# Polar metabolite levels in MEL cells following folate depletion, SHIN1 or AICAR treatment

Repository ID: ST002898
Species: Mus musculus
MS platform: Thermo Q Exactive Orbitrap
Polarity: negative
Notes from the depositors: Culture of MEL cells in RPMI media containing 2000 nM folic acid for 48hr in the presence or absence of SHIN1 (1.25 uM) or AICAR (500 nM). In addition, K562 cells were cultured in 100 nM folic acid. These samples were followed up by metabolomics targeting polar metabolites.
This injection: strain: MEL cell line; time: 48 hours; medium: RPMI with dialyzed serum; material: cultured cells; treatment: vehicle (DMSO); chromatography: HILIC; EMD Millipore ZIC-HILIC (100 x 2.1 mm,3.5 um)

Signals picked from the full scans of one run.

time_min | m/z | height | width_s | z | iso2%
7.35 | 332.062 | 2.1e5 | 18 | - | -
7.35 | 180.975 | 2.1e5 | 11 | - | -
7.35 | 264.072 | 1.9e5 | 16 | - | -
7.35 | 507.078 | 7.5e4 | 7 | - | -
7.39 | 275.021 | 8.2e5 | 14 | - | -
7.39 | 387.037 | 7.0e5 | 14 | - | -
7.39 | 112.988 | 4.9e5 | 9 | - | -
7.39 | 303.035 | 4.0e5 | 9 | - | -
7.39 | 221.066 | 3.9e5 | 16 | - | -
7.39 | 323.062 | 3.9e5 | 16 | - | -
7.39 | 423.058 | 3.8e5 | 14 | - | -
7.39 | 217.016 | 2.6e5 | 16 | - | -
7.39 | 116.035 | 2.5e5 | 18 | - | -
7.39 | 317.051 | 2.3e5 | 9 | - | -
7.39 | 88.988 | 2.1e5 | 18 | - | -
7.39 | 155.046 | 2.0e5 | 11 | - | -
7.39 | 309.046 | 1.7e5 | 11 | - | -
7.39 | 274.025 | 1.5e5 | 9 | - | -
7.39 | 271.056 | 1.5e5 | 9 | - | -
7.39 | 204.023 | 1.4e5 | 11 | - | -
7.39 | 100.012 | 1.1e5 | 16 | - | -
7.39 | 123.902 | 1.0e5 | 23 | - | -
7.39 | 377.053 | 9.4e4 | 14 | - | -
7.39 | 134.046 | 8.2e4 | 14 | - | -
7.39 | 503.084 | 6.4e4 | 7 | - | -
7.40 | 504.079 | 1.3e5 | 9 | - | -
7.42 | 283.057 | 9.2e5 | 16 | - | -
7.42 | 367.052 | 7.7e5 | 11 | - | -
7.42 | 289.020 | 6.7e5 | 25 | 1 | -
7.42 | 361.022 | 5.1e5 | 9 | - | -
7.42 | 388.052 | 4.6e5 | 11 | 1 | -
7.42 | 333.027 | 3.9e5 | 11 | - | -
7.42 | 376.031 | 3.6e5 | 9 | - | -
7.42 | 160.025 | 3.6e5 | 23 | - | -
7.42 | 374.041 | 2.7e5 | 9 | - | -
7.42 | 287.040 | 1.8e5 | 14 | - | -
7.42 | 409.042 | 1.4e5 | 11 | - | -
7.42 | 256.993 | 1.2e5 | 9 | - | -
7.42 | 307.030 | 1.2e5 | 9 | - | -
7.42 | 273.024 | 8.9e4 | 16 | - | -
7.46 | 349.022 | 9.1e5 | 11 | - | -
7.46 | 85.029 | 7.6e5 | 14 | - | -
7.46 | 99.020 | 5.8e5 | 11 | - | -
7.46 | 315.016 | 4.9e5 | 9 | - | -
7.46 | 345.027 | 4.5e5 | 16 | - | -
7.46 | 113.996 | 4.4e5 | 9 | - | -
7.46 | 335.042 | 3.4e5 | 11 | - | -
7.46 | 277.056 | 3.4e5 | 23 | - | -
7.46 | 363.037 | 3.0e5 | 11 | - | -
7.46 | 141.030 | 2.8e5 | 18 | - | -
7.46 | 293.175 | 2.5e5 | 57 | - | -
7.46 | 379.032 | 1.7e5 | 11 | - | -
7.46 | 220.046 | 1.6e5 | 11 | - | -
7.46 | 130.087 | 1.6e5 | 14 | - | -
7.46 | 175.036 | 1.4e5 | 11 | - | -
7.46 | 131.046 | 1.4e5 | 9 | - | -
7.46 | 103.999 | 1.3e5 | 16 | - | -
7.46 | 121.029 | 1.1e5 | 14 | - | -
7.46 | 100.004 | 1.0e5 | 9 | - | -
7.46 | 273.072 | 9.4e4 | 11 | - | -
7.46 | 137.104 | 9.1e4 | 11 | - | -
7.46 | 96.969 | 9.0e4 | 9 | - | -
7.46 | 353.036 | 8.3e4 | 11 | - | -
7.46 | 136.033 | 7.1e4 | 9 | - | -
7.50 | 259.093 | 8.7e5 | 14 | - | -
7.50 | 294.993 | 4.6e5 | 11 | - | -
7.50 | 405.048 | 4.1e5 | 9 | - | -
7.50 | 397.062 | 3.4e5 | 9 | - | -
7.50 | 372.970 | 3.3e5 | 11 | - | -
7.50 | 172.958 | 3.1e5 | 16 | - | -
7.50 | 305.051 | 2.3e5 | 18 | - | -
7.50 | 374.053 | 2.2e5 | 9 | - | -
7.50 | 144.006 | 1.3e5 | 14 | - | -
7.50 | 389.036 | 1.2e5 | 9 | - | -
7.50 | 293.997 | 1.2e5 | 9 | - | -
7.50 | 157.123 | 1.2e5 | 16 | - | -
7.50 | 213.001 | 8.8e4 | 9 | - | -
7.50 | 222.061 | 8.7e4 | 9 | - | -
7.50 | 112.040 | 7.2e4 | 11 | - | -
7.50 | 158.009 | 6.8e4 | 11 | - | -
7.50 | 233.041 | 6.7e4 | 9 | - | -
7.54 | 304.035 | 8.4e5 | 11 | - | -
7.54 | 285.072 | 4.7e5 | 21 | 1 | -
7.54 | 215.019 | 3.8e5 | 18 | - | -
7.54 | 288.072 | 2.6e5 | 18 | - | -
7.54 | 364.081 | 2.5e5 | 14 | - | -
7.54 | 209.030 | 1.9e5 | 21 | - | -
7.54 | 395.046 | 1.9e5 | 11 | - | -
7.54 | 263.021 | 1.9e5 | 9 | - | -
7.54 | 204.027 | 1.6e5 | 11 | - | -
7.54 | 410.563 | 1.4e5 | 11 | - | -
7.54 | 391.571 | 1.1e5 | 9 | - | -
7.54 | 306.046 | 9.5e4 | 9 | - | -
7.54 | 120.066 | 7.6e4 | 11 | - | -
7.54 | 259.045 | 7.2e4 | 14 | - | -
7.58 | 320.062 | 9.0e5 | 41 | - | -
7.58 | 189.021 | 7.1e5 | 11 | - | -
7.58 | 114.019 | 6.9e5 | 18 | - | -
7.58 | 288.053 | 6.4e5 | 9 | - | -
7.58 | 249.042 | 4.2e5 | 9 | - | -
7.58 | 277.037 | 2.7e5 | 9 | - | -
7.58 | 165.040 | 2.6e5 | 21 | - | -
7.58 | 247.026 | 2.6e5 | 9 | - | -
7.58 | 784.153 | 2.3e5 | 11 | - | -
7.58 | 255.232 | 2.3e5 | 43 | - | -
7.58 | 299.040 | 2.1e5 | 11 | - | -
7.58 | 317.032 | 2.0e5 | 11 | - | -
7.58 | 111.020 | 2.0e5 | 25 | - | -
7.58 | 203.036 | 1.7e5 | 9 | - | -
7.58 | 290.032 | 1.6e5 | 11 | - | -
7.58 | 319.078 | 1.6e5 | 9 | - | -
7.58 | 185.056 | 1.6e5 | 16 | - | -
7.58 | 130.051 | 1.4e5 | 16 | - | -
7.58 | 179.056 | 1.4e5 | 18 | - | -
7.58 | 269.030 | 1.4e5 | 9 | - | -
7.58 | 90.971 | 1.2e5 | 14 | - | -
7.61 | 208.993 | 6.0e5 | 11 | - | -
7.61 | 144.030 | 3.9e5 | 21 | - | -
7.61 | 171.030 | 3.7e5 | 21 | - | -
7.61 | 189.090 | 3.7e5 | 11 | - | -
7.65 | 219.022 | 9.2e5 | 16 | - | -
7.65 | 219.042 | 6.8e5 | 11 | - | -
7.65 | 153.019 | 6.6e5 | 16 | - | -
7.65 | 297.046 | 4.0e5 | 18 | - | -
7.65 | 214.035 | 2.1e5 | 18 | - | -
7.69 | 211.045 | 8.2e5 | 11 | - | -
7.69 | 105.008 | 6.6e5 | 7 | - | -
7.69 | 330.979 | 5.8e5 | 16 | - | -
7.69 | 105.032 | 5.7e5 | 9 | - | -
7.69 | 131.015 | 5.2e5 | 21 | - | -
7.69 | 119.035 | 4.4e5 | 14 | - | -
7.69 | 105.281 | 3.0e5 | 11 | - | -
7.69 | 146.975 | 2.0e5 | 14 | - | -
7.69 | 332.048 | 1.6e5 | 9 | - | -
7.69 | 263.029 | 9.8e4 | 14 | - | -
7.73 | 72.993 | 9.0e5 | 14 | - | -
7.73 | 105.026 | 5.5e5 | 9 | - | -
7.73 | 333.045 | 4.8e5 | 27 | - | -
7.73 | 105.006 | 4.7e5 | 14 | - | -
7.73 | 105.030 | 4.7e5 | 14 | - | -
7.73 | 204.087 | 2.7e5 | 14 | - | -
7.73 | 207.034 | 2.6e5 | 16 | - | -
7.73 | 144.999 | 1.4e5 | 14 | - | -
7.77 | 318.046 | 6.3e5 | 16 | - | -
7.77 | 187.072 | 2.5e5 | 18 | - | -
7.77 | 164.986 | 1.9e5 | 16 | - | -
7.77 | 219.119 | 1.5e5 | 9 | - | -
7.80 | 240.014 | 5.3e5 | 14 | - | -
7.80 | 328.078 | 3.6e5 | 18 | - | -
7.80 | 297.009 | 3.6e5 | 23 | - | -
7.80 | 193.046 | 2.3e5 | 11 | - | -
7.80 | 233.046 | 1.9e5 | 18 | - | -
7.80 | 393.078 | 1.7e5 | 16 | - | -
7.80 | 207.996 | 1.6e5 | 11 | - | -
7.80 | 179.056 | 1.1e5 | 25 | - | -
7.84 | 291.035 | 4.9e5 | 18 | - | -
7.84 | 294.082 | 4.5e5 | 16 | - | -
7.84 | 319.046 | 4.4e5 | 11 | - | -
7.84 | 388.052 | 4.0e5 | 16 | - | -
7.84 | 346.046 | 4.0e5 | 9 | - | -
7.84 | 216.051 | 3.7e5 | 27 | - | -
7.84 | 189.040 | 1.7e5 | 11 | - | -
7.84 | 466.100 | 1.6e5 | 7 | - | -
7.84 | 255.062 | 1.5e5 | 9 | - | -
7.84 | 189.051 | 1.5e5 | 18 | - | -
7.84 | 440.068 | 1.1e5 | 9 | - | -
7.84 | 361.058 | 1.1e5 | 23 | - | -
7.84 | 407.063 | 7.7e4 | 9 | - | -
7.88 | 85.029 | 5.9e5 | 27 | - | -
7.88 | 127.040 | 4.4e5 | 16 | - | -
7.88 | 425.057 | 4.0e5 | 11 | - | -
7.88 | 247.026 | 3.4e5 | 14 | - | -
7.88 | 403.060 | 2.8e5 | 16 | - | -
7.88 | 259.026 | 2.6e5 | 14 | - | -
7.88 | 275.021 | 2.4e5 | 16 | - | -
7.88 | 272.088 | 2.3e5 | 14 | - | -
7.88 | 290.032 | 2.2e5 | 11 | - | -
7.88 | 286.970 | 2.0e5 | 9 | - | -
7.88 | 145.050 | 1.9e5 | 14 | - | -
7.88 | 229.035 | 1.6e5 | 21 | - | -
7.88 | 467.067 | 1.6e5 | 9 | - | -
7.88 | 322.058 | 1.5e5 | 14 | - | -
7.88 | 303.051 | 1.4e5 | 18 | - | -
7.88 | 337.003 | 1.3e5 | 9 | - | -
7.88 | 141.019 | 1.3e5 | 14 | - | -
7.88 | 100.040 | 1.2e5 | 16 | - | -
7.88 | 276.072 | 1.1e5 | 14 | - | -
7.88 | 443.067 | 1.0e5 | 11 | - | -
7.88 | 129.030 | 9.2e4 | 9 | - | -
7.88 | 273.025 | 8.8e4 | 11 | - | -
7.88 | 148.033 | 7.9e4 | 9 | - | -
7.92 | 245.030 | 6.1e5 | 14 | - | -
7.92 | 304.048 | 5.6e5 | 18 | 1 | -
7.92 | 221.030 | 5.1e5 | 23 | - | -
7.92 | 144.006 | 4.6e5 | 14 | - | -
7.92 | 151.996 | 3.7e5 | 23 | - | -
7.92 | 318.027 | 3.0e5 | 11 | 1 | -
7.92 | 278.062 | 2.8e5 | 9 | - | -
7.92 | 332.062 | 2.5e5 | 25 | - | -
7.92 | 215.019 | 2.3e5 | 16 | - | -
7.92 | 323.061 | 1.9e5 | 21 | - | -
7.92 | 172.958 | 1.8e5 | 16 | - | -
7.92 | 316.047 | 1.7e5 | 14 | - | -
7.92 | 113.024 | 1.6e5 | 16 | - | -
7.92 | 201.004 | 1.5e5 | 21 | - | -
7.92 | 88.023 | 1.5e5 | 9 | - | -
7.92 | 186.040 | 1.1e5 | 16 | - | -
7.92 | 423.041 | 9.3e4 | 9 | - | -
7.92 | 199.024 | 9.3e4 | 16 | - | -
7.92 | 112.988 | 8.5e4 | 11 | - | -
7.92 | 235.045 | 8.4e4 | 14 | - | -
7.92 | 395.046 | 8.2e4 | 9 | - | -
7.92 | 304.067 | 8.1e4 | 11 | - | -
7.92 | 134.047 | 7.7e4 | 9 | - | -
7.92 | 300.045 | 7.3e4 | 9 | - | -
7.92 | 169.098 | 7.2e4 | 9 | - | -
7.92 | 177.040 | 7.0e4 | 11 | - | -
7.92 | 349.068 | 6.7e4 | 9 | - | -
7.96 | 259.009 | 6.2e5 | 23 | - | -
7.96 | 377.053 | 2.4e5 | 14 | - | -
7.96 | 176.020 | 2.4e5 | 23 | - | -
7.96 | 377.072 | 2.3e5 | 14 | - | -
7.96 | 234.061 | 2.2e5 | 16 | - | -
7.96 | 288.072 | 1.9e5 | 18 | - | -
7.96 | 198.040 | 1.6e5 | 18 | - | -
7.96 | 363.057 | 1.4e5 | 18 | - | -
7.96 | 289.019 | 1.4e5 | 14 | - | -
7.96 | 349.057 | 1.4e5 | 18 | - | -
7.96 | 264.054 | 1.3e5 | 11 | - | -
7.96 | 336.057 | 1.2e5 | 14 | - | -
7.96 | 301.067 | 1.1e5 | 11 | - | -
7.96 | 257.030 | 1.1e5 | 9 | - | -
7.96 | 381.078 | 9.9e4 | 14 | - | -
7.96 | 297.072 | 9.0e4 | 9 | - | -
7.96 | 281.248 | 8.9e4 | 16 | - | -
7.96 | 294.009 | 6.3e4 | 9 | - | -
8.00 | 375.037 | 5.2e5 | 18 | - | -
8.00 | 209.030 | 4.7e5 | 27 | - | -
8.00 | 95.980 | 2.7e5 | 53 | - | -
8.00 | 287.004 | 2.3e5 | 18 | - | -
8.00 | 192.023 | 2.2e5 | 27 | - | -
8.00 | 86.025 | 1.8e5 | 21 | - | -
8.00 | 90.971 | 1.6e5 | 21 | - | -
8.00 | 164.056 | 1.3e5 | 23 | - | -
8.00 | 308.062 | 1.3e5 | 14 | - | -
8.00 | 374.041 | 1.3e5 | 16 | - | -
8.00 | 390.048 | 1.3e5 | 16 | - | -
8.00 | 382.062 | 1.3e5 | 14 | - | -
8.00 | 156.030 | 1.3e5 | 21 | - | -
8.00 | 307.030 | 1.0e5 | 11 | - | -
8.00 | 404.028 | 8.2e4 | 9 | - | -
8.00 | 348.056 | 7.6e4 | 14 | - | -
8.00 | 317.099 | 6.5e4 | 9 | - | -
8.00 | 131.035 | 6.3e4 | 9 | - | -
8.00 | 316.067 | 6.2e4 | 9 | - | -
8.00 | 307.067 | 6.2e4 | 9 | - | -
8.03 | 293.032 | 6.4e5 | 23 | - | -
8.03 | 386.017 | 4.0e5 | 9 | - | -
8.03 | 322.046 | 3.6e5 | 16 | - | -
8.03 | 333.062 | 3.5e5 | 11 | - | -
8.03 | 301.020 | 3.4e5 | 18 | - | -
8.03 | 352.069 | 3.4e5 | 11 | - | -
8.03 | 350.054 | 3.4e5 | 16 | - | -
8.03 | 386.034 | 3.1e5 | 9 | - | -
8.03 | 96.977 | 2.2e5 | 48 | - | -
8.03 | 158.993 | 2.0e5 | 16 | - | -
8.03 | 337.041 | 1.6e5 | 16 | - | -
8.03 | 98.024 | 1.6e5 | 18 | - | -
8.03 | 104.035 | 1.5e5 | 23 | - | -
8.03 | 303.035 | 1.5e5 | 14 | - | -
8.03 | 272.041 | 1.2e5 | 16 | - | -
8.03 | 139.999 | 7.9e4 | 14 | - | -
8.07 | 71.014 | 8.6e5 | 9 | - | -
8.07 | 218.030 | 8.1e5 | 16 | - | -
8.07 | 348.037 | 7.9e5 | 14 | - | -
8.07 | 286.025 | 7.5e5 | 11 | - | -
8.07 | 353.053 | 5.7e5 | 14 | - | -
8.07 | 361.022 | 5.6e5 | 9 | - | -
8.07 | 285.072 | 4.2e5 | 11 | - | -
8.07 | 281.050 | 4.1e5 | 16 | - | -
8.07 | 142.014 | 3.5e5 | 23 | - | -
8.07 | 362.053 | 3.4e5 | 9 | - | -
8.07 | 172.001 | 3.4e5 | 16 | - | -
8.07 | 331.011 | 3.0e5 | 11 | - | -
8.07 | 238.007 | 3.0e5 | 14 | - | -
8.07 | 308.079 | 2.4e5 | 9 | - | -
8.07 | 278.087 | 2.4e5 | 16 | - | -
8.07 | 289.056 | 2.2e5 | 14 | - | -
8.07 | 263.040 | 2.2e5 | 23 | - | -
8.07 | 360.057 | 2.1e5 | 14 | - | -
8.07 | 316.981 | 2.0e5 | 11 | - | -
8.07 | 111.020 | 2.0e5 | 16 | - | -
8.07 | 179.019 | 1.9e5 | 23 | - | -
8.07 | 457.023 | 1.8e5 | 11 | - | -
8.07 | 343.011 | 1.8e5 | 9 | - | -
8.07 | 170.009 | 1.7e5 | 14 | - | -
8.07 | 391.032 | 1.7e5 | 14 | - | -
8.07 | 364.999 | 1.7e5 | 9 | - | -
8.07 | 294.993 | 1.7e5 | 16 | - | -
8.07 | 186.988 | 1.4e5 | 7 | - | -
8.07 | 325.041 | 1.2e5 | 9 | - | -
8.07 | 320.991 | 1.1e5 | 9 | - | -
8.07 | 306.063 | 9.2e4 | 9 | - | -
8.07 | 185.009 | 8.6e4 | 18 | - | -
8.07 | 139.015 | 7.8e4 | 14 | - | -
8.11 | 117.019 | 7.5e5 | 25 | - | -
8.11 | 373.022 | 5.6e5 | 11 | - | -
8.11 | 289.037 | 4.6e5 | 11 | - | -
8.11 | 250.986 | 4.3e5 | 11 | - | -
8.11 | 346.058 | 4.2e5 | 11 | - | -
8.11 | 146.017 | 3.6e5 | 30 | - | -
8.11 | 345.010 | 3.6e5 | 11 | - | -
8.11 | 388.981 | 3.6e5 | 9 | - | -
8.11 | 162.041 | 3.5e5 | 16 | - | -
8.11 | 254.697 | 3.2e5 | 11 | - | -
8.11 | 174.988 | 3.0e5 | 11 | - | -
8.11 | 207.014 | 2.9e5 | 14 | - | -
8.11 | 433.042 | 2.9e5 | 21 | - | -
8.11 | 366.048 | 2.6e5 | 11 | - | -
8.11 | 132.030 | 2.3e5 | 14 | - | -
8.11 | 217.016 | 2.2e5 | 9 | - | -
8.11 | 188.020 | 2.0e5 | 14 | - | -
8.11 | 333.027 | 2.0e5 | 11 | - | -
8.11 | 507.007 | 1.9e5 | 11 | 1 | -
8.11 | 395.009 | 1.8e5 | 9 | - | -
8.11 | 372.971 | 1.8e5 | 14 | - | -
8.11 | 335.061 | 1.8e5 | 11 | - | -
8.11 | 290.051 | 1.7e5 | 14 | - | -
8.11 | 212.989 | 1.7e5 | 11 | - | -
8.11 | 203.031 | 1.3e5 | 9 | - | -
8.11 | 352.058 | 1.1e5 | 9 | - | -
8.11 | 101.004 | 9.2e4 | 9 | - | -
8.11 | 149.009 | 8.5e4 | 14 | - | -
8.15 | 259.093 | 8.3e5 | 11 | - | -
8.15 | 351.037 | 7.8e5 | 14 | - | -
8.15 | 334.046 | 7.8e5 | 11 | - | -
8.15 | 399.937 | 7.8e5 | 11 | - | -
8.15 | 160.025 | 5.8e5 | 16 | - | -
8.15 | 808.121 | 5.0e5 | 14 | 1 | -
8.15 | 100.988 | 4.7e5 | 16 | - | -
8.15 | 276.040 | 4.5e5 | 11 | - | -
8.15 | 321.027 | 4.4e5 | 14 | - | -
8.15 | 158.009 | 4.2e5 | 11 | - | -
8.15 | 231.014 | 4.1e5 | 14 | - | -
8.15 | 118.998 | 3.9e5 | 14 | - | -
8.15 | 165.019 | 2.7e5 | 48 | - | -
8.15 | 263.021 | 2.7e5 | 23 | - | -
8.15 | 115.999 | 2.3e5 | 11 | - | -
8.15 | 363.037 | 2.3e5 | 9 | - | -
8.15 | 83.014 | 2.3e5 | 14 | - | -
8.15 | 256.992 | 2.1e5 | 27 | - | -
8.15 | 353.036 | 1.9e5 | 9 | - | -
8.15 | 194.991 | 1.8e5 | 9 | - | -
8.15 | 367.032 | 1.7e5 | 9 | - | -
8.15 | 146.993 | 1.6e5 | 9 | - | -
8.15 | 230.030 | 1.5e5 | 9 | - | -
8.15 | 186.004 | 1.4e5 | 18 | - | -
8.15 | 110.024 | 1.4e5 | 23 | - | -
8.15 | 170.046 | 1.2e5 | 14 | - | -
8.19 | 331.028 | 7.8e5 | 9 | - | -
8.19 | 166.054 | 7.7e5 | 30 | - | -
8.19 | 232.046 | 6.1e5 | 11 | - | -
8.19 | 345.074 | 5.7e5 | 7 | - | -
8.19 | 171.041 | 5.4e5 | 14 | - | -
8.19 | 173.070 | 4.4e5 | 9 | - | -
8.19 | 327.056 | 4.4e5 | 11 | - | -
8.19 | 88.988 | 4.1e5 | 18 | - | -
8.19 | 164.038 | 4.1e5 | 11 | - | -
8.19 | 315.056 | 3.2e5 | 11 | - | -
8.19 | 111.008 | 3.1e5 | 32 | - | -
8.19 | 172.950 | 2.8e5 | 9 | - | -
8.19 | 265.056 | 1.4e5 | 9 | - | -
8.22 | 260.041 | 3.5e5 | 18 | - | -
8.22 | 514.104 | 1.7e5 | 7 | 1 | -
8.30 | 469.028 | 5.1e5 | 9 | - | -
8.34 | 101.005 | 6.0e5 | 9 | - | -
8.41 | 295.025 | 7.5e5 | 14 | - | -
8.41 | 134.270 | 7.1e5 | 11 | - | -
8.45 | 76.012 | 4.3e5 | 9 | - | -
8.45 | 91.721 | 4.2e5 | 9 | - | -
8.49 | 133.014 | 8.2e5 | 55 | - | -
8.53 | 118.014 | 5.4e5 | 9 | - | -
8.56 | 305.015 | 8.3e5 | 11 | - | -
8.56 | 214.012 | 3.9e5 | 9 | - | -
8.56 | 309.046 | 3.7e5 | 9 | - | -
8.56 | 106.022 | 2.8e5 | 16 | - | -
8.60 | 88.004 | 9.2e5 | 30 | - | -
8.60 | 202.972 | 9.2e5 | 9 | - | -
8.60 | 216.993 | 8.6e5 | 9 | - | -
8.60 | 371.046 | 7.9e5 | 14 | - | -
8.60 | 85.029 | 6.6e5 | 9 | - | -
8.60 | 390.036 | 6.2e5 | 7 | - | -
8.60 | 161.026 | 4.2e5 | 18 | - | -
8.60 | 226.996 | 3.6e5 | 9 | - | -
8.60 | 102.019 | 3.4e5 | 20 | - | -
8.60 | 112.987 | 2.7e5 | 7 | - | -
8.60 | 83.014 | 2.2e5 | 11 | - | -
8.60 | 204.998 | 2.0e5 | 14 | - | -
8.64 | 232.046 | 8.2e5 | 14 | - | -
8.64 | 160.025 | 5.7e5 | 29 | - | -
